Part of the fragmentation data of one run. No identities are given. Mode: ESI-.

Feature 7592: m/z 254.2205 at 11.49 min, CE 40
| m/z (Th) | Relative intensity |
| ----- | ----- |
| 87.101 | 51 |
| 125.096 | 87 |
| 136.860 | 63 |
| 186.113 | 127 |
| 235.049 | 59 |
| 254.221 | 1000 |

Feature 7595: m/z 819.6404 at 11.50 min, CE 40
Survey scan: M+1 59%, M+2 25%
| m/z (Th) | Relative intensity |
| ----- | ----- |
| 111.905 | 147 |
| 169.089 | 150 |
| 301.782 | 244 |
| 336.355 | 189 |
| 582.301 | 177 |
| 627.521 | 1000 |
| 759.616 | 400 |

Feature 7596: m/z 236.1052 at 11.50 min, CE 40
| m/z (Th) | Relative intensity |
| ----- | ----- |
| 59.013 | 150 |
| 61.987 | 219 |
| 79.956 | 96 |
| 86.945 | 103 |
| 165.091 | 112 |
| 177.091 | 439 |
| 192.115 | 270 |
| 216.983 | 106 |
| 236.105 | 1000 |

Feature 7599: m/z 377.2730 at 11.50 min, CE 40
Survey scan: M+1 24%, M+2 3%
| m/z (Th) | Relative intensity |
| ----- | ----- |
| 54.407 | 354 |
| 63.848 | 353 |
| 64.881 | 446 |
| 67.636 | 354 |
| 77.627 | 414 |
| 88.776 | 450 |
| 226.630 | 422 |
| 237.615 | 460 |
| 301.784 | 1000 |
| 345.899 | 393 |

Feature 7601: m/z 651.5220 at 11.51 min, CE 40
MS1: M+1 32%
| m/z (Th) | Relative intensity |
| ----- | ----- |
| 59.013 | 1000 |
| 96.065 | 132 |
| 141.905 | 134 |
| 239.263 | 153 |
| 269.003 | 141 |
| 301.769 | 153 |
| 301.803 | 173 |
| 325.711 | 161 |

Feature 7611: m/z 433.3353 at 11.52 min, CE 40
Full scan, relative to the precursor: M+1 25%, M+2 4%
| m/z (Th) | Relative intensity |
| ----- | ----- |
| 59.013 | 1000 |
| 249.091 | 74 |
| 269.719 | 57 |
| 301.783 | 74 |
| 306.069 | 60 |

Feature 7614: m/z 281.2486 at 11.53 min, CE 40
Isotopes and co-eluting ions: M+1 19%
| m/z (Th) | Relative intensity |
| ----- | ----- |
| 116.971 | 7 |
| 281.248 | 1000 |

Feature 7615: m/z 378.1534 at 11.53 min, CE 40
| m/z (Th) | Relative intensity |
| ----- | ----- |
| 61.987 | 1000 |
| 193.159 | 102 |
| 220.146 | 323 |
| 221.154 | 475 |
| 236.105 | 467 |
| 293.178 | 265 |
| 301.767 | 99 |
| 301.808 | 274 |
| 375.719 | 85 |
| 378.154 | 611 |

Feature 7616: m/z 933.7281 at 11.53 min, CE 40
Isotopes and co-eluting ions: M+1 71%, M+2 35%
| m/z (Th) | Relative intensity |
| ----- | ----- |
| 83.959 | 75 |
| 232.910 | 68 |
| 282.779 | 69 |
| 301.798 | 112 |
| 609.517 | 99 |
| 741.607 | 1000 |
| 837.772 | 71 |
| 873.709 | 237 |

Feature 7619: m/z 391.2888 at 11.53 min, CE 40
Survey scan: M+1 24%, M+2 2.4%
| m/z (Th) | Relative intensity |
| ----- | ----- |
| 59.013 | 1000 |

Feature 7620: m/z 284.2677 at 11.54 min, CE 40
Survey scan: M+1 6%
| m/z (Th) | Relative intensity |
| ----- | ----- |
| 61.987 | 38 |
| 100.118 | 28 |
| 228.216 | 23 |
| 284.268 | 1000 |

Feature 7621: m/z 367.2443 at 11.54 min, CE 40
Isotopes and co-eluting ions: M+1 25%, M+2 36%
| m/z (Th) | Relative intensity |
| ----- | ----- |
| 59.012 | 505 |
| 61.987 | 614 |
| 65.017 | 523 |
| 69.058 | 517 |
| 96.959 | 551 |
| 202.988 | 729 |
| 244.283 | 573 |
| 301.775 | 715 |
| 301.806 | 1000 |

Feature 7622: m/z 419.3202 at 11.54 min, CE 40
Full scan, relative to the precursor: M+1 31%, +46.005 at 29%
| m/z (Th) | Relative intensity |
| ----- | ----- |
| 51.059 | 120 |
| 59.012 | 1000 |
| 70.997 | 146 |
| 109.903 | 136 |
| 110.114 | 120 |
| 231.801 | 130 |
| 249.017 | 123 |
| 255.232 | 168 |
| 337.236 | 154 |

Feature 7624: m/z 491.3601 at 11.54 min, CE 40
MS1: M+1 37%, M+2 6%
| m/z (Th) | Relative intensity |
| ----- | ----- |
| 64.963 | 420 |
| 75.879 | 419 |
| 292.201 | 412 |
| 301.794 | 1000 |
| 337.216 | 421 |

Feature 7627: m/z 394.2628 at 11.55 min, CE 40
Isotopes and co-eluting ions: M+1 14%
| m/z (Th) | Relative intensity |
| ----- | ----- |
| 53.913 | 131 |
| 59.013 | 369 |
| 61.987 | 1000 |
| 79.031 | 143 |
| 82.078 | 128 |
| 137.827 | 131 |
| 161.098 | 127 |
| 301.800 | 226 |
| 309.175 | 266 |
| 312.172 | 266 |

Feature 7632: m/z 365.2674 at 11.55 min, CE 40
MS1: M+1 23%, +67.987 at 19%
| m/z (Th) | Relative intensity |
| ----- | ----- |
| 59.013 | 234 |
| 61.987 | 59 |
| 121.925 | 55 |
| 283.264 | 1000 |
| 297.152 | 150 |
| 301.793 | 112 |
| 365.266 | 248 |

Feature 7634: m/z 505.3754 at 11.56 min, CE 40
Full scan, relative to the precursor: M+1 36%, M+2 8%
| m/z (Th) | Relative intensity |
| ----- | ----- |
| 59.013 | 1000 |
| 301.786 | 36 |
| 331.267 | 37 |
| 445.353 | 73 |

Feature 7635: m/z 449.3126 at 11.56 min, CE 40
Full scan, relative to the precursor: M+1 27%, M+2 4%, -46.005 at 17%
| m/z (Th) | Relative intensity |
| ----- | ----- |
| 82.070 | 627 |
| 82.933 | 666 |
| 301.776 | 1000 |
| 301.809 | 813 |

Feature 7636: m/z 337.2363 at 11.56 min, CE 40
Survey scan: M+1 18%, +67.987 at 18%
| m/z (Th) | Relative intensity |
| ----- | ----- |
| 59.013 | 196 |
| 83.937 | 52 |
| 96.959 | 190 |
| 106.118 | 55 |
| 111.862 | 53 |
| 253.217 | 87 |
| 255.233 | 1000 |
| 301.795 | 122 |
| 337.239 | 238 |

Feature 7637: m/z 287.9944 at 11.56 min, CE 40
| m/z (Th) | Relative intensity |
| ----- | ----- |
| 59.012 | 1000 |
| 61.987 | 48 |
| 122.993 | 45 |
| 149.179 | 40 |
| 158.938 | 46 |
| 203.972 | 37 |
| 227.972 | 73 |

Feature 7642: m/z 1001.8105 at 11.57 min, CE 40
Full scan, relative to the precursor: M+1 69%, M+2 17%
| m/z (Th) | Relative intensity |
| ----- | ----- |
| 288.067 | 76 |
| 301.784 | 106 |
| 533.341 | 85 |
| 941.787 | 1000 |

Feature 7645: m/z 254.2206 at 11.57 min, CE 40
| m/z (Th) | Relative intensity |
| ----- | ----- |
| 75.592 | 46 |
| 94.448 | 60 |
| 94.454 | 51 |
| 177.206 | 45 |
| 186.113 | 107 |
| 254.220 | 1000 |

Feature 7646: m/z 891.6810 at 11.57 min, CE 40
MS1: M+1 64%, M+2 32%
| m/z (Th) | Relative intensity |
| ----- | ----- |
| 93.912 | 288 |
| 220.203 | 281 |
| 301.775 | 942 |
| 302.235 | 336 |
| 358.926 | 341 |
| 497.082 | 319 |
| 699.562 | 1000 |
| 741.603 | 974 |
| 831.651 | 374 |
| 842.789 | 290 |

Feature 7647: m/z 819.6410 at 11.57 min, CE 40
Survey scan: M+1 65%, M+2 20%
| m/z (Th) | Relative intensity |
| ----- | ----- |
| 102.909 | 234 |
| 301.792 | 316 |
| 627.523 | 1000 |
| 759.615 | 346 |

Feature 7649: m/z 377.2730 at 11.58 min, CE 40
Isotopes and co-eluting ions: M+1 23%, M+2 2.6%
| m/z (Th) | Relative intensity |
| ----- | ----- |
| 61.987 | 360 |
| 85.876 | 288 |
| 164.967 | 381 |
| 219.854 | 422 |
| 301.783 | 1000 |

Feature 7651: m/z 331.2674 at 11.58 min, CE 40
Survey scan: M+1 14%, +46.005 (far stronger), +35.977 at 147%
| m/z (Th) | Relative intensity |
| ----- | ----- |
| 60.974 | 40 |
| 76.969 | 75 |
| 127.001 | 48 |
| 154.119 | 41 |
| 167.032 | 51 |
| 295.247 | 140 |
| 301.792 | 89 |
| 312.289 | 49 |
| 313.257 | 185 |
| 331.268 | 1000 |

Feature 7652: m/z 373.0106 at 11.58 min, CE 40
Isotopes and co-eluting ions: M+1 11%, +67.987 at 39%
| m/z (Th) | Relative intensity |
| ----- | ----- |
| 55.906 | 186 |
| 59.013 | 940 |
| 93.905 | 214 |
| 108.020 | 208 |
| 127.000 | 1000 |
| 141.016 | 593 |
| 153.993 | 201 |
| 331.264 | 225 |

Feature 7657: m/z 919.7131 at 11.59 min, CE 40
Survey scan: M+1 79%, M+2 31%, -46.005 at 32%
| m/z (Th) | Relative intensity |
| ----- | ----- |
| 64.074 | 160 |
| 196.803 | 191 |
| 268.215 | 233 |
| 301.795 | 401 |
| 422.166 | 193 |
| 507.179 | 246 |
| 741.602 | 1000 |
| 873.707 | 335 |

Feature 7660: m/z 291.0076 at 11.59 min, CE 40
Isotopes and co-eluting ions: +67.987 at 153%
| m/z (Th) | Relative intensity |
| ----- | ----- |
| 59.013 | 839 |
| 61.984 | 91 |
| 61.987 | 346 |
| 79.956 | 227 |
| 127.000 | 1000 |
| 141.017 | 392 |
| 288.177 | 105 |

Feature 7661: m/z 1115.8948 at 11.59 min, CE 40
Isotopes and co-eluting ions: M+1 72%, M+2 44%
| m/z (Th) | Relative intensity |
| ----- | ----- |
| 218.140 | 82 |
| 301.794 | 187 |
| 345.839 | 91 |
| 1055.872 | 1000 |

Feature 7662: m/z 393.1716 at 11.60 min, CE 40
| m/z (Th) | Relative intensity |
| ----- | ----- |
| 59.012 | 1000 |
| 60.016 | 72 |
| 61.017 | 71 |
| 106.089 | 51 |
| 120.099 | 50 |
| 183.012 | 283 |
| 301.802 | 75 |
| 311.169 | 622 |
| 325.185 | 374 |
| 360.173 | 56 |

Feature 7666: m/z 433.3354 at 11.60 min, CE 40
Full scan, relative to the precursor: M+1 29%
| m/z (Th) | Relative intensity |
| ----- | ----- |
| 59.013 | 1000 |
| 127.951 | 66 |
| 164.111 | 54 |
| 192.798 | 57 |
| 301.809 | 103 |

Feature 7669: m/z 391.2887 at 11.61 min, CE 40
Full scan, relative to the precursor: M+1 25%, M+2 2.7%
| m/z (Th) | Relative intensity |
| ----- | ----- |
| 59.013 | 1000 |
| 301.788 | 45 |

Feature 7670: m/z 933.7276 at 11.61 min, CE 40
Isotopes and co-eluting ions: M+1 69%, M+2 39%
| m/z (Th) | Relative intensity |
| ----- | ----- |
| 85.980 | 66 |
| 222.183 | 64 |
| 297.673 | 76 |
| 301.792 | 85 |
| 741.607 | 1000 |
| 873.700 | 276 |

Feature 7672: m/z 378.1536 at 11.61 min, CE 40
| m/z (Th) | Relative intensity |
| ----- | ----- |
| 61.987 | 1000 |
| 96.959 | 101 |
| 192.115 | 94 |
| 220.147 | 274 |
| 221.155 | 392 |
| 236.106 | 294 |
| 293.177 | 315 |
| 301.793 | 142 |
| 378.154 | 699 |

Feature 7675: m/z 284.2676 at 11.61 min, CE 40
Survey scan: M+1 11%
| m/z (Th) | Relative intensity |
| ----- | ----- |
| 61.987 | 38 |
| 76.062 | 22 |
| 126.869 | 23 |
| 284.268 | 1000 |

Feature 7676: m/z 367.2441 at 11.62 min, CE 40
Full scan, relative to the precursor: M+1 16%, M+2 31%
| m/z (Th) | Relative intensity |
| ----- | ----- |
| 61.987 | 636 |
| 62.014 | 368 |
| 96.113 | 366 |
| 125.841 | 448 |
| 202.871 | 413 |
| 279.715 | 425 |
| 301.781 | 1000 |
| 321.755 | 369 |
| 346.141 | 408 |

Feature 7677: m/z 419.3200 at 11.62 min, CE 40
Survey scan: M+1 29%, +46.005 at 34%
| m/z (Th) | Relative intensity |
| ----- | ----- |
| 53.036 | 165 |
| 59.013 | 1000 |
| 61.987 | 171 |
| 124.095 | 192 |
| 149.136 | 196 |
| 255.234 | 295 |
| 301.786 | 297 |
| 337.237 | 265 |
| 372.401 | 184 |

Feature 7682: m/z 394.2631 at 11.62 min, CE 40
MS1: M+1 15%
| m/z (Th) | Relative intensity |
| ----- | ----- |
| 59.013 | 513 |
| 61.987 | 1000 |
| 68.955 | 140 |
| 183.013 | 166 |
| 201.256 | 145 |
| 301.797 | 242 |
| 309.175 | 290 |
| 312.170 | 368 |
| 326.189 | 276 |

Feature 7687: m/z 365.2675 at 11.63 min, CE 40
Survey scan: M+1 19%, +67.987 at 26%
| m/z (Th) | Relative intensity |
| ----- | ----- |
| 59.013 | 156 |
| 61.987 | 79 |
| 97.046 | 71 |
| 202.903 | 69 |
| 283.264 | 1000 |
| 297.154 | 144 |
| 301.791 | 94 |
| 365.268 | 217 |

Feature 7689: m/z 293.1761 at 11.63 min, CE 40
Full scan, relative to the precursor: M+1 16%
| m/z (Th) | Relative intensity |
| ----- | ----- |
| 96.959 | 260 |
| 136.088 | 194 |
| 192.115 | 255 |
| 193.159 | 417 |
| 205.123 | 78 |
| 220.146 | 490 |
| 221.154 | 1000 |
| 236.105 | 705 |
| 249.185 | 153 |
| 293.177 | 505 |

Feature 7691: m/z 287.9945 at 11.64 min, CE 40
| m/z (Th) | Relative intensity |
| ----- | ----- |
| 59.012 | 1000 |
| 61.987 | 43 |
| 103.989 | 45 |
| 158.939 | 51 |
| 166.874 | 37 |
| 203.973 | 42 |
| 227.973 | 53 |

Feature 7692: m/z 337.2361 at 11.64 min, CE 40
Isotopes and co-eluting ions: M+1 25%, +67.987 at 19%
| m/z (Th) | Relative intensity |
| ----- | ----- |
| 59.013 | 223 |
| 96.959 | 173 |
| 215.955 | 62 |
| 233.083 | 74 |
| 255.232 | 1000 |
| 301.775 | 75 |
| 301.810 | 84 |
| 337.237 | 270 |

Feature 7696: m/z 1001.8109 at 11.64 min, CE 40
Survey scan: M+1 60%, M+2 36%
| m/z (Th) | Relative intensity |
| ----- | ----- |
| 84.995 | 77 |
| 153.986 | 77 |
| 301.780 | 175 |
| 301.815 | 101 |
| 541.492 | 84 |
| 687.492 | 109 |
| 941.784 | 1000 |

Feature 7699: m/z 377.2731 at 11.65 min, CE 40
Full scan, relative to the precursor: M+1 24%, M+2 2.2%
| m/z (Th) | Relative intensity |
| ----- | ----- |
| 76.978 | 207 |
| 81.988 | 223 |
| 83.057 | 242 |
| 108.141 | 206 |
| 203.973 | 208 |
| 208.090 | 224 |
| 301.789 | 1000 |

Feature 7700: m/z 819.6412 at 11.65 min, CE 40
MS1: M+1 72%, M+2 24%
| m/z (Th) | Relative intensity |
| ----- | ----- |
| 105.002 | 170 |
| 118.007 | 172 |
| 125.145 | 212 |
| 266.152 | 189 |
| 301.803 | 427 |
| 408.692 | 190 |
| 413.912 | 226 |
| 422.133 | 214 |
| 627.523 | 1000 |
| 759.609 | 438 |

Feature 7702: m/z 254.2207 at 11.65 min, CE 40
| m/z (Th) | Relative intensity |
| ----- | ----- |
| 55.491 | 53 |
| 65.908 | 57 |
| 78.141 | 52 |
| 81.127 | 61 |
| 90.133 | 59 |
| 92.232 | 68 |
| 95.842 | 56 |
| 114.579 | 48 |
| 165.641 | 59 |
| 254.220 | 1000 |

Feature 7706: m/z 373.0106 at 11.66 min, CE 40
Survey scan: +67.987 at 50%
| m/z (Th) | Relative intensity |
| ----- | ----- |
| 59.012 | 1000 |
| 79.040 | 147 |
| 127.000 | 889 |
| 141.016 | 784 |
| 295.248 | 180 |
| 301.776 | 206 |
| 301.808 | 201 |
| 331.267 | 281 |

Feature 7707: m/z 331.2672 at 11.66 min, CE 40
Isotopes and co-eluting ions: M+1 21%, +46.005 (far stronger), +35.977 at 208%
| m/z (Th) | Relative intensity |
| ----- | ----- |
| 60.974 | 41 |
| 76.969 | 64 |
| 167.032 | 60 |
| 248.025 | 39 |
| 276.894 | 39 |
| 295.247 | 108 |
| 313.256 | 205 |
| 331.267 | 1000 |

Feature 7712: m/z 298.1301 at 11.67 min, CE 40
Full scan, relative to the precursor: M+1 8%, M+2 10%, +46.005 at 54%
| m/z (Th) | Relative intensity |
| ----- | ----- |
| 60.974 | 366 |
| 61.987 | 62 |
| 89.073 | 54 |
| 138.062 | 59 |
| 164.016 | 68 |
| 166.032 | 126 |
| 183.012 | 101 |
| 184.014 | 110 |
| 184.043 | 1000 |
| 280.951 | 58 |

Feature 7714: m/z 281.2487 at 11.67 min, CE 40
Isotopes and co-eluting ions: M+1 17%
| m/z (Th) | Relative intensity |
| ----- | ----- |
| 116.972 | 5 |
| 281.248 | 1000 |

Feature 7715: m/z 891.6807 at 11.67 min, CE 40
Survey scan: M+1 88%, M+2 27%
| m/z (Th) | Relative intensity |
| ----- | ----- |
| 62.072 | 245 |
| 188.886 | 263 |
| 245.214 | 241 |
| 301.770 | 766 |
| 301.812 | 646 |
| 594.556 | 267 |
| 699.560 | 1000 |
| 741.603 | 672 |
| 831.658 | 521 |

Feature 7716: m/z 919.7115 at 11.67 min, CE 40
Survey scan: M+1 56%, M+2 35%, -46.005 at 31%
| m/z (Th) | Relative intensity |
| ----- | ----- |
| 112.955 | 211 |
| 113.085 | 214 |
| 285.082 | 259 |
| 301.806 | 667 |
| 566.319 | 250 |
| 741.603 | 1000 |
| 873.712 | 328 |
| 884.424 | 260 |

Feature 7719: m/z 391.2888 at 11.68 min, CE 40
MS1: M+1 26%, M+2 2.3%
| m/z (Th) | Relative intensity |
| ----- | ----- |
| 59.013 | 1000 |

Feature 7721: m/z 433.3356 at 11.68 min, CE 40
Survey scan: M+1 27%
| m/z (Th) | Relative intensity |
| ----- | ----- |
| 59.013 | 1000 |
| 62.992 | 61 |
| 283.264 | 129 |
| 301.790 | 113 |
| 332.277 | 66 |

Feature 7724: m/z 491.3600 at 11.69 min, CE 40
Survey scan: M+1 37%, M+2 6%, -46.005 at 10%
| m/z (Th) | Relative intensity |
| ----- | ----- |
| 59.013 | 221 |
| 60.919 | 187 |
| 69.080 | 186 |
| 239.798 | 249 |
| 301.780 | 1000 |
| 331.298 | 222 |

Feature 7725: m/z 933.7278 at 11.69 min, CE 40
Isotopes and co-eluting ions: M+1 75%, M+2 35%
| m/z (Th) | Relative intensity |
| ----- | ----- |
| 161.878 | 56 |
| 231.008 | 61 |
| 260.060 | 67 |
| 301.778 | 89 |
| 741.608 | 1000 |
| 873.710 | 320 |

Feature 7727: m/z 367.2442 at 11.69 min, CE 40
| m/z (Th) | Relative intensity |
| ----- | ----- |
| 59.013 | 521 |
| 61.987 | 1000 |
| 114.029 | 547 |
| 301.798 | 737 |
| 338.714 | 570 |
| 355.716 | 564 |

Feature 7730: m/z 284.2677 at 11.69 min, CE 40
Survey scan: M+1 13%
| m/z (Th) | Relative intensity |
| ----- | ----- |
| 61.987 | 50 |
| 112.080 | 26 |
| 257.871 | 24 |
| 258.963 | 27 |
| 284.268 | 1000 |

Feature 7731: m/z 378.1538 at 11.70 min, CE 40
| m/z (Th) | Relative intensity |
| ----- | ----- |
| 61.987 | 1000 |
| 138.008 | 104 |
| 220.147 | 375 |
| 221.154 | 570 |
| 236.105 | 422 |
| 293.178 | 295 |
| 301.794 | 230 |
| 317.242 | 103 |
| 360.140 | 109 |
| 378.153 | 636 |

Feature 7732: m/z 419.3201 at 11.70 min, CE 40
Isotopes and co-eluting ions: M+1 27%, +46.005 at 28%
| m/z (Th) | Relative intensity |
| ----- | ----- |
| 59.013 | 1000 |
| 61.987 | 182 |
| 200.931 | 174 |
| 255.233 | 195 |
| 301.794 | 329 |

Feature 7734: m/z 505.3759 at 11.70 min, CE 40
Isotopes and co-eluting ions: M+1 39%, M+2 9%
| m/z (Th) | Relative intensity |
| ----- | ----- |
| 59.013 | 1000 |
| 445.355 | 75 |

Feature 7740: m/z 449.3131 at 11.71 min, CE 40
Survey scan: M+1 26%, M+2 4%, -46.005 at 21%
| m/z (Th) | Relative intensity |
| ----- | ----- |
| 242.874 | 586 |
| 300.077 | 574 |
| 301.778 | 1000 |
| 447.057 | 523 |

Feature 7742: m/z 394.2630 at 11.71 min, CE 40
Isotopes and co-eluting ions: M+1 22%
| m/z (Th) | Relative intensity |
| ----- | ----- |
| 59.013 | 384 |
| 61.987 | 1000 |
| 122.973 | 138 |
| 220.009 | 167 |
| 301.781 | 169 |
| 301.926 | 165 |
| 309.173 | 283 |
| 312.173 | 237 |
| 326.182 | 179 |
| 378.350 | 162 |

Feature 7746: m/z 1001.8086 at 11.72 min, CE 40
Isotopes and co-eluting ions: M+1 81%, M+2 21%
| m/z (Th) | Relative intensity |
| ----- | ----- |
| 100.886 | 61 |
| 119.018 | 67 |
| 198.786 | 57 |
| 270.727 | 72 |
| 301.795 | 101 |
| 382.449 | 75 |
| 400.066 | 64 |
| 923.769 | 69 |
| 941.784 | 1000 |

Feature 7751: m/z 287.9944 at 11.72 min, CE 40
| m/z (Th) | Relative intensity |
| ----- | ----- |
| 52.946 | 34 |
| 59.013 | 1000 |
| 203.973 | 39 |
| 227.973 | 49 |

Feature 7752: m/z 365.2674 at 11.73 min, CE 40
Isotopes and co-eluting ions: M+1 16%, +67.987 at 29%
| m/z (Th) | Relative intensity |
| ----- | ----- |
| 59.013 | 240 |
| 172.923 | 99 |
| 211.985 | 122 |
| 283.263 | 1000 |
| 297.153 | 183 |
| 301.802 | 166 |
| 365.267 | 208 |

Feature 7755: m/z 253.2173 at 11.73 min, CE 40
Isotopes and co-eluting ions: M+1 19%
| m/z (Th) | Relative intensity |
| ----- | ----- |
| 157.960 | 11 |
| 253.217 | 1000 |

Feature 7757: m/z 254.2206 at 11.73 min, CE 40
| m/z (Th) | Relative intensity |
| ----- | ----- |
| 74.980 | 57 |
| 79.078 | 49 |
| 254.220 | 1000 |

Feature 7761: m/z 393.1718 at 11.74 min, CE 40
| m/z (Th) | Relative intensity |
| ----- | ----- |
| 59.013 | 1000 |
| 61.987 | 64 |
| 183.011 | 279 |
| 254.098 | 70 |
| 301.775 | 61 |
| 301.806 | 79 |
| 311.168 | 664 |
| 325.184 | 306 |
| 333.262 | 57 |
| 390.856 | 57 |

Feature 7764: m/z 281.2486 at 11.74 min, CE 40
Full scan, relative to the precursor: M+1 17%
| m/z (Th) | Relative intensity |
| ----- | ----- |
| 70.310 | 11 |
| 281.249 | 1000 |

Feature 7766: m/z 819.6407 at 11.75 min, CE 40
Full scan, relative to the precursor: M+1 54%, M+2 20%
| m/z (Th) | Relative intensity |
| ----- | ----- |
| 62.947 | 191 |
| 301.779 | 786 |
| 616.424 | 187 |
| 627.523 | 1000 |
| 759.618 | 323 |

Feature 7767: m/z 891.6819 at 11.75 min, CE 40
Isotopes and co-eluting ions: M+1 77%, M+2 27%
| m/z (Th) | Relative intensity |
| ----- | ----- |
| 301.787 | 520 |
| 309.673 | 329 |
| 699.560 | 1000 |
| 741.603 | 700 |
| 831.660 | 651 |

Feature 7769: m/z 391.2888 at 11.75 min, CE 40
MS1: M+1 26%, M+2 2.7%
| m/z (Th) | Relative intensity |
| ----- | ----- |
| 59.013 | 1000 |

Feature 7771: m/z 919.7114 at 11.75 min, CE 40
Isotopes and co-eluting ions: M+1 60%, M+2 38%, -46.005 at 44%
| m/z (Th) | Relative intensity |
| ----- | ----- |
| 72.058 | 168 |
| 212.070 | 154 |
| 224.043 | 147 |
| 301.784 | 1000 |
| 430.967 | 168 |
| 741.607 | 708 |
| 873.705 | 271 |

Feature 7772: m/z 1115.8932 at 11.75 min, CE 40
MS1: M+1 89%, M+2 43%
| m/z (Th) | Relative intensity |
| ----- | ----- |
| 144.903 | 85 |
| 164.000 | 95 |
| 206.780 | 75 |
| 301.795 | 135 |
| 1055.873 | 1000 |

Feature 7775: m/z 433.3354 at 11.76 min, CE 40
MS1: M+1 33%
| m/z (Th) | Relative intensity |
| ----- | ----- |
| 59.013 | 1000 |
| 98.068 | 66 |
| 134.149 | 69 |
| 150.050 | 59 |
| 180.107 | 60 |
| 301.785 | 104 |
| 332.298 | 57 |

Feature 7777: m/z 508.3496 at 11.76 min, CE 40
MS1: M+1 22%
| m/z (Th) | Relative intensity |
| ----- | ----- |
| 59.013 | 741 |
| 61.987 | 1000 |
| 301.784 | 386 |
| 328.329 | 264 |
| 354.879 | 260 |

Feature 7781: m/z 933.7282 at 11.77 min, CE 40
| m/z (Th) | Relative intensity |
| ----- | ----- |
| 301.799 | 142 |
| 609.517 | 72 |
| 661.081 | 66 |
| 741.609 | 1000 |
| 873.705 | 310 |

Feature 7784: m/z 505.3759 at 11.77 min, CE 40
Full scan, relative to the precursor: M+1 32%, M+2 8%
| m/z (Th) | Relative intensity |
| ----- | ----- |
| 59.013 | 1000 |
| 301.789 | 33 |
| 445.357 | 81 |

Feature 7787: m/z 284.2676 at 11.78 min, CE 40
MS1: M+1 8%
| m/z (Th) | Relative intensity |
| ----- | ----- |
| 61.987 | 29 |
| 66.087 | 29 |
| 225.091 | 26 |
| 284.268 | 1000 |

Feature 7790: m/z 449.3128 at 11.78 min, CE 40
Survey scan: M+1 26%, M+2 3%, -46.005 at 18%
| m/z (Th) | Relative intensity |
| ----- | ----- |
| 54.918 | 435 |
| 61.987 | 366 |
| 197.155 | 386 |
| 301.801 | 1000 |
| 330.200 | 416 |
| 429.035 | 465 |

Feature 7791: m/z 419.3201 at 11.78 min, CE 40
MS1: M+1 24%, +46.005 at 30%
| m/z (Th) | Relative intensity |
| ----- | ----- |
| 52.978 | 182 |
| 59.013 | 1000 |
| 61.987 | 197 |
| 123.949 | 174 |
| 143.900 | 169 |
| 255.231 | 259 |
| 301.784 | 317 |
| 328.986 | 192 |

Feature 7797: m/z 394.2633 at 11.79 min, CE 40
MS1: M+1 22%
| m/z (Th) | Relative intensity |
| ----- | ----- |
| 59.013 | 489 |
| 61.987 | 1000 |
| 96.959 | 134 |
| 119.913 | 124 |
| 147.902 | 130 |
| 309.173 | 256 |
| 312.171 | 349 |
| 326.189 | 216 |

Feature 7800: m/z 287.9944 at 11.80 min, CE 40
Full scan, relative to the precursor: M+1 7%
| m/z (Th) | Relative intensity |
| ----- | ----- |
| 59.013 | 1000 |
| 61.987 | 40 |
| 128.914 | 31 |
| 158.938 | 67 |
| 203.973 | 60 |
| 218.951 | 40 |

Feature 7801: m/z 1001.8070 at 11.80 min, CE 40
| m/z (Th) | Relative intensity |
| ----- | ----- |
| 130.135 | 57 |
| 301.772 | 74 |
| 301.806 | 132 |
| 687.485 | 118 |
| 941.786 | 1000 |

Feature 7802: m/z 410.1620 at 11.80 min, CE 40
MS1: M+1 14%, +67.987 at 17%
| m/z (Th) | Relative intensity |
| ----- | ----- |
| 55.979 | 55 |
| 61.987 | 144 |
| 72.975 | 58 |
| 89.984 | 56 |
| 116.852 | 58 |
| 137.108 | 49 |
| 183.010 | 301 |
| 301.796 | 134 |
| 325.185 | 1000 |
| 410.164 | 87 |

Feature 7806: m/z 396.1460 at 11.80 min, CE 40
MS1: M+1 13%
| m/z (Th) | Relative intensity |
| ----- | ----- |
| 61.987 | 222 |
| 88.890 | 48 |
| 183.012 | 240 |
| 301.794 | 141 |
| 311.169 | 1000 |
| 396.148 | 112 |

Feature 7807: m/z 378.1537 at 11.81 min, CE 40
| m/z (Th) | Relative intensity |
| ----- | ----- |
| 61.987 | 1000 |
| 162.868 | 128 |
| 193.159 | 165 |
| 220.146 | 438 |
| 221.154 | 547 |
| 236.104 | 385 |
| 293.177 | 351 |
| 301.796 | 171 |
| 360.150 | 133 |
| 378.153 | 495 |

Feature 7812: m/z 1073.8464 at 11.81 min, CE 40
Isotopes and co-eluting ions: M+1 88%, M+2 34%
| m/z (Th) | Relative intensity |
| ----- | ----- |
| 158.986 | 74 |
| 173.074 | 75 |
| 200.956 | 75 |
| 230.237 | 85 |
| 301.790 | 153 |
| 495.708 | 78 |
| 941.790 | 189 |
| 997.798 | 176 |
| 1013.825 | 1000 |

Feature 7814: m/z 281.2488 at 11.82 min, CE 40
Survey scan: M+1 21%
| m/z (Th) | Relative intensity |
| ----- | ----- |
| 281.248 | 1000 |

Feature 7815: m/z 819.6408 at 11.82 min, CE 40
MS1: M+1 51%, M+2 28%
| m/z (Th) | Relative intensity |
| ----- | ----- |
| 123.916 | 154 |
| 256.785 | 156 |
| 287.242 | 152 |
| 290.951 | 151 |
| 301.772 | 283 |
| 301.809 | 292 |
| 335.917 | 149 |
| 502.190 | 159 |
| 627.521 | 1000 |
| 759.615 | 308 |

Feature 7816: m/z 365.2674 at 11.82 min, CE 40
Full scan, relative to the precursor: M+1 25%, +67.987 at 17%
| m/z (Th) | Relative intensity |
| ----- | ----- |
| 59.013 | 182 |
| 83.058 | 60 |
| 226.287 | 89 |
| 283.264 | 1000 |
| 297.152 | 147 |
| 301.797 | 144 |
| 365.268 | 342 |

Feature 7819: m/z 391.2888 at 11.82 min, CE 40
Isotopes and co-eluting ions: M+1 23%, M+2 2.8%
| m/z (Th) | Relative intensity |
| ----- | ----- |
| 59.013 | 1000 |

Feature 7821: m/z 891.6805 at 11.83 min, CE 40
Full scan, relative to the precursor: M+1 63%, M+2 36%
| m/z (Th) | Relative intensity |
| ----- | ----- |
| 94.077 | 339 |
| 217.944 | 307 |
| 232.777 | 389 |
| 301.789 | 684 |
| 461.682 | 446 |
| 682.786 | 340 |
| 699.561 | 1000 |
| 741.608 | 892 |
| 831.657 | 662 |

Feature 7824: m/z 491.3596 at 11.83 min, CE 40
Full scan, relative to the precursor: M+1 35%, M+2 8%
| m/z (Th) | Relative intensity |
| ----- | ----- |
| 136.912 | 358 |
| 137.105 | 368 |
| 301.802 | 1000 |
| 365.835 | 477 |
| 408.945 | 438 |

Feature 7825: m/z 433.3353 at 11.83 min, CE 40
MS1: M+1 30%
| m/z (Th) | Relative intensity |
| ----- | ----- |
| 59.013 | 1000 |
| 301.784 | 52 |
| 396.074 | 42 |
| 409.344 | 47 |

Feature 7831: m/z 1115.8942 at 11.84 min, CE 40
| m/z (Th) | Relative intensity |
| ----- | ----- |
| 92.125 | 51 |
| 141.936 | 48 |
| 142.838 | 51 |
| 149.064 | 49 |
| 268.751 | 53 |
| 279.846 | 48 |
| 301.786 | 90 |
| 379.024 | 55 |
| 1025.809 | 65 |
| 1055.873 | 1000 |

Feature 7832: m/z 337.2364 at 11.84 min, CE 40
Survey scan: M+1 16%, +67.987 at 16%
| m/z (Th) | Relative intensity |
| ----- | ----- |
| 59.013 | 197 |
| 96.959 | 192 |
| 134.077 | 47 |
| 136.034 | 48 |
| 255.233 | 1000 |
| 301.796 | 86 |
| 337.237 | 212 |

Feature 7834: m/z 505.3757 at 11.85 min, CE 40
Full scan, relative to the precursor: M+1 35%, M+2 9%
| m/z (Th) | Relative intensity |
| ----- | ----- |
| 59.013 | 1000 |
| 445.353 | 74 |

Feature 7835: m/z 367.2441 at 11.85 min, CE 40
| m/z (Th) | Relative intensity |
| ----- | ----- |
| 61.987 | 164 |
| 73.909 | 202 |
| 111.849 | 168 |
| 301.796 | 1000 |
| 309.173 | 207 |

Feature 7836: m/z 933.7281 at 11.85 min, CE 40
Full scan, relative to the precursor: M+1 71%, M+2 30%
| m/z (Th) | Relative intensity |
| ----- | ----- |
| 78.977 | 72 |
| 84.954 | 60 |
| 90.071 | 76 |
| 301.788 | 480 |
| 649.973 | 80 |
| 741.607 | 1000 |
| 873.703 | 334 |

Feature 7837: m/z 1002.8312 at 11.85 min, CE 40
| m/z (Th) | Relative intensity |
| ----- | ----- |
| 119.125 | 54 |
| 165.905 | 58 |
| 260.911 | 53 |
| 301.801 | 64 |
| 503.733 | 61 |
| 550.068 | 53 |
| 902.360 | 63 |
| 942.790 | 1000 |

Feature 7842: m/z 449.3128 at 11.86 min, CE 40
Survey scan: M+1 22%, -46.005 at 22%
| m/z (Th) | Relative intensity |
| ----- | ----- |
| 73.882 | 575 |
| 269.752 | 483 |
| 295.105 | 542 |
| 301.797 | 1000 |

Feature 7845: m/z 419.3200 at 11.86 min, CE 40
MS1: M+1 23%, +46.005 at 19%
| m/z (Th) | Relative intensity |
| ----- | ----- |
| 59.013 | 1000 |
| 225.781 | 163 |
| 255.235 | 327 |
| 301.795 | 224 |
| 337.235 | 178 |
| 376.229 | 229 |

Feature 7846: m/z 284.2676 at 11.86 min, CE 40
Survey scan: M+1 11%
| m/z (Th) | Relative intensity |
| ----- | ----- |
| 50.795 | 16 |
| 53.475 | 18 |
| 109.787 | 20 |
| 130.774 | 16 |
| 224.333 | 18 |
| 257.770 | 19 |
| 284.267 | 1000 |

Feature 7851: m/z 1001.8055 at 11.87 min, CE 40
| m/z (Th) | Relative intensity |
| ----- | ----- |
| 260.976 | 39 |
| 301.773 | 46 |
| 301.808 | 77 |
| 314.826 | 36 |
| 391.681 | 40 |
| 687.494 | 97 |
| 941.785 | 1000 |

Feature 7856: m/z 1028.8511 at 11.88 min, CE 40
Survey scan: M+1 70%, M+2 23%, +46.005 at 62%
| m/z (Th) | Relative intensity |
| ----- | ----- |
| 177.850 | 750 |
| 193.161 | 792 |
| 221.055 | 824 |
| 301.804 | 1000 |

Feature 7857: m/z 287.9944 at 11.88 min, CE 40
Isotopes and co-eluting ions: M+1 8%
| m/z (Th) | Relative intensity |
| ----- | ----- |
| 59.013 | 1000 |
| 91.873 | 34 |
| 158.939 | 74 |
| 203.973 | 90 |
| 227.974 | 84 |

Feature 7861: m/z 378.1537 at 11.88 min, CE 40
| m/z (Th) | Relative intensity |
| ----- | ----- |
| 61.987 | 1000 |
| 191.224 | 140 |
| 220.146 | 231 |
| 221.153 | 515 |
| 236.106 | 335 |
| 266.828 | 111 |
| 287.127 | 116 |
| 293.179 | 312 |
| 301.782 | 164 |
| 378.153 | 724 |

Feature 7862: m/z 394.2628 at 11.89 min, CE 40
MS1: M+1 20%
| m/z (Th) | Relative intensity |
| ----- | ----- |
| 59.012 | 553 |
| 61.987 | 1000 |
| 96.959 | 168 |
| 188.002 | 126 |
| 256.055 | 109 |
| 271.174 | 103 |
| 301.802 | 142 |
| 309.172 | 362 |
| 312.172 | 363 |
| 326.188 | 195 |

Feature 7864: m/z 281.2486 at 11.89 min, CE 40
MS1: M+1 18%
| m/z (Th) | Relative intensity |
| ----- | ----- |
| 281.248 | 1000 |

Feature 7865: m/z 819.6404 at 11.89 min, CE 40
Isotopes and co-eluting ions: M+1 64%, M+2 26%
| m/z (Th) | Relative intensity |
| ----- | ----- |
| 101.004 | 109 |
| 113.112 | 106 |
| 280.750 | 112 |
| 301.782 | 206 |
| 627.521 | 1000 |
| 759.618 | 419 |

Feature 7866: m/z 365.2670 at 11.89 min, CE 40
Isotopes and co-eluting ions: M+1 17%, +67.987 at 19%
| m/z (Th) | Relative intensity |
| ----- | ----- |
| 59.012 | 142 |
| 61.987 | 72 |
| 283.264 | 1000 |
| 297.153 | 211 |
| 301.787 | 173 |
| 322.382 | 60 |
| 335.120 | 67 |
| 365.270 | 291 |

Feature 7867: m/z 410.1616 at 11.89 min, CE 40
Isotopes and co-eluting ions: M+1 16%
| m/z (Th) | Relative intensity |
| ----- | ----- |
| 61.987 | 157 |
| 66.009 | 49 |
| 96.892 | 61 |
| 183.011 | 247 |
| 301.785 | 61 |
| 325.185 | 1000 |
| 392.237 | 81 |
| 410.164 | 121 |

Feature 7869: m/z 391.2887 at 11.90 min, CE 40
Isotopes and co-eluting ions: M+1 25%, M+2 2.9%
| m/z (Th) | Relative intensity |
| ----- | ----- |
| 59.013 | 1000 |

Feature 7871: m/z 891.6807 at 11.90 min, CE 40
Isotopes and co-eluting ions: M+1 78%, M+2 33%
| m/z (Th) | Relative intensity |
| ----- | ----- |
| 301.806 | 449 |
| 427.855 | 199 |
| 552.220 | 241 |
| 699.553 | 1000 |
| 741.606 | 682 |
| 831.656 | 321 |

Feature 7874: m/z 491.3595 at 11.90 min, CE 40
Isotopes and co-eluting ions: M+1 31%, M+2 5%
| m/z (Th) | Relative intensity |
| ----- | ----- |
| 50.377 | 401 |
| 67.908 | 345 |
| 173.520 | 534 |
| 182.288 | 394 |
| 301.786 | 1000 |
| 446.833 | 383 |

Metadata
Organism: Homo sapiens; Rickettsia parkeri
Acquired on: Thermo Q Exactive HF hybrid Orbitrap
Study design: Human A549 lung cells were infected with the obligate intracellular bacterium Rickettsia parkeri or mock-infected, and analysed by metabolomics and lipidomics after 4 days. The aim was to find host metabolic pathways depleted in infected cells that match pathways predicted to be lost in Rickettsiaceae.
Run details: treatment: Rickettsia parkeri infection; material: A549 cells; time: 4 days; strain: A549
Project: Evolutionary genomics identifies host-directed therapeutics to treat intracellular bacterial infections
